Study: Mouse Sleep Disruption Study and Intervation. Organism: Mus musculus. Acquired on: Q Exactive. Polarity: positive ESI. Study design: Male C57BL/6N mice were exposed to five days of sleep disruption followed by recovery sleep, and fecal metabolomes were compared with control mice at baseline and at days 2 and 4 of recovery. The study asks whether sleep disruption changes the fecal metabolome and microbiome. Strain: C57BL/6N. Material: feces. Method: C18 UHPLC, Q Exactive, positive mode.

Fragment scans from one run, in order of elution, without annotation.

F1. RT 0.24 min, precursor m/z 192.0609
abundant:
128.0192
less abundant:
84.0808	100.0243	110.0086	128.0704	129.0201	143.0189	146.0297

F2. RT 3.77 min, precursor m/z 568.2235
abundant:
393.2098	411.2205	429.2309	447.2419	527.1984	528.2020
less abundant:
412.2247	430.2332	509.1889	545.2091

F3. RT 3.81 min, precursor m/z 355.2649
abundant:
355.2657
less abundant:
81.0701	95.0856	105.0700	107.0856	119.0855	133.1012	145.1013	159.1170	213.1638

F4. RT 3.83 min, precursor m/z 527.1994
abundant:
331.0809
less abundant:
148.0757	315.0497	332.0843	393.2092	411.2212	429.2310	447.2415	473.3002	527.2044

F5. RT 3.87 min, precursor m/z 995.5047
abundant:
355.2635	356.2672	373.2740	374.2773
less abundant:
86.0966	408.3123
low abundance:
70.0656	391.2826	409.3141

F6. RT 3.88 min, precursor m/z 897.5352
abundant:
355.2634	356.2666	373.2739
less abundant:
159.1170	213.1639	337.2526	374.2772
low abundance:
147.1169	161.1326	319.2418

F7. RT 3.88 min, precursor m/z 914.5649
abundant:
355.2633	356.2666	373.2738	374.2770
less abundant:
408.3109
low abundance:
337.2524	391.2841

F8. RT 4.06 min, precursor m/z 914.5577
abundant:
355.2633	356.2665	373.2738	374.2771
less abundant:
408.3114
low abundance:
213.1637	337.2517	391.2829

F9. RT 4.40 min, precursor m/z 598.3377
abundant:
146.0600	162.0551	190.0499	208.0606
less abundant:
163.0587	209.0636

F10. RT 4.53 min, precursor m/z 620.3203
abundant:
230.0425	620.3196
less abundant:
140.0684	231.0452	494.3496

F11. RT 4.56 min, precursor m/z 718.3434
abundant:
152.0557	281.0988	293.1226	335.1325	451.1689	464.1757	465.1790	513.1509
less abundant:
184.0453	249.1077

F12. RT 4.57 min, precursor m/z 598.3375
abundant:
162.0550	190.0499	208.0605
less abundant:
163.0585	209.0638	355.2631
low abundance:
191.0531

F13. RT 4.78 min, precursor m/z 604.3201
abundant:
214.0473	604.3228
less abundant:
215.0502	230.0424	236.0998	399.1291
low abundance:
81.0700	93.0700	140.0681

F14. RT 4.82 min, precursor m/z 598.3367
abundant:
162.0549	190.0497	208.0603	355.2631
less abundant:
163.0584	209.0637	356.2664
low abundance:
146.0600

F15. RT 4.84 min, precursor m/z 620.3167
abundant:
230.0423	620.3192
less abundant:
231.0457	413.2660

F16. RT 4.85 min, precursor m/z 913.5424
abundant:
437.1935	499.3398	500.3424
less abundant:
162.0548	208.0602	438.1967

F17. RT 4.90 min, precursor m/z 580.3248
abundant:
162.0549	190.0498	208.0604	355.2630
less abundant:
146.0600	163.0584	174.0552	192.0650	209.0635	356.2660

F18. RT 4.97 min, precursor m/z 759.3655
abundant:
209.0770	241.0667	392.1539	759.3717
less abundant:
109.0373	305.1219	338.1185	350.1434	393.1572	521.1977
